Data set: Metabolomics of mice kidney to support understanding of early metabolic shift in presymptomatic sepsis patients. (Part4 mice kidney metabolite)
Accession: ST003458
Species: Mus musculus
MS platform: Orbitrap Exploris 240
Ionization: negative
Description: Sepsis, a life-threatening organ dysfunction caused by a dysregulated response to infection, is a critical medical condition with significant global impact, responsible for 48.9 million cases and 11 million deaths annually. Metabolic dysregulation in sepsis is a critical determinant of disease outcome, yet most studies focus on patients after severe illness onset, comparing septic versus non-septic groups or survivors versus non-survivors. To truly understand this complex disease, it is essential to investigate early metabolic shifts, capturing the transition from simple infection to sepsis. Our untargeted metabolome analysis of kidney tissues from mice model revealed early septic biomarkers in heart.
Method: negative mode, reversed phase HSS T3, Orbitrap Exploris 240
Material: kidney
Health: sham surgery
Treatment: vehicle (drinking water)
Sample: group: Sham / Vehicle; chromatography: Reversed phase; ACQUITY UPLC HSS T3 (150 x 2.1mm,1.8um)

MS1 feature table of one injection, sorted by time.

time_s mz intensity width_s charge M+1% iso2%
424 676.815 7.2e4 3 2 75 -
424 531.207 7.0e4 3 - - -
424 285.080 7.0e4 3 - - -
424 818.405 6.9e4 3 - - -
424 514.325 6.5e4 4 - - -
425 901.416 3.5e5 3 2 96 -
425 405.214 2.4e5 3 1 24 -
425 398.172 1.3e5 3 - - -
425 417.214 1.2e5 5 - - -
425 348.193 1.2e5 3 - - -
425 182.989 7.8e4 7 - - -
425 490.267 7.3e4 3 - - -
426 470.298 1.6e5 3 1 32 -
426 852.378 1.4e5 3 2 71 -
426 555.301 1.3e5 3 1 29 -
426 516.304 1.3e5 4 1 25 -
426 584.291 1.1e5 3 - - -
426 363.166 1.1e5 3 - - -
426 230.986 1.0e5 3 - - -
426 754.912 1.0e5 5 - - -
426 406.199 9.4e4 3 - - -
426 732.356 9.0e4 3 - - -
426 255.087 8.9e4 3 - - -
426 415.235 8.3e4 3 - - -
426 287.056 8.2e4 3 - - -
426 440.183 7.8e4 3 - - -
426 175.098 7.2e4 3 - - -
426 506.275 6.5e4 3 - - -
426 561.254 5.4e5 3 1 22 -
426 483.238 4.5e5 3 1 24 35
426 129.936 4.0e5 14 - - -
426 447.261 3.6e5 3 1 21 -
426 378.203 2.7e5 3 - - -
426 510.257 2.6e5 3 1 23 -
426 836.411 1.9e5 3 2 106 -
426 101.934 1.4e5 23 - - -
426 506.245 9.6e4 3 1 36 -
426 656.399 9.0e4 4 1 34 -
426 257.103 6.6e4 3 - - -
426 412.187 6.5e4 5 - - -
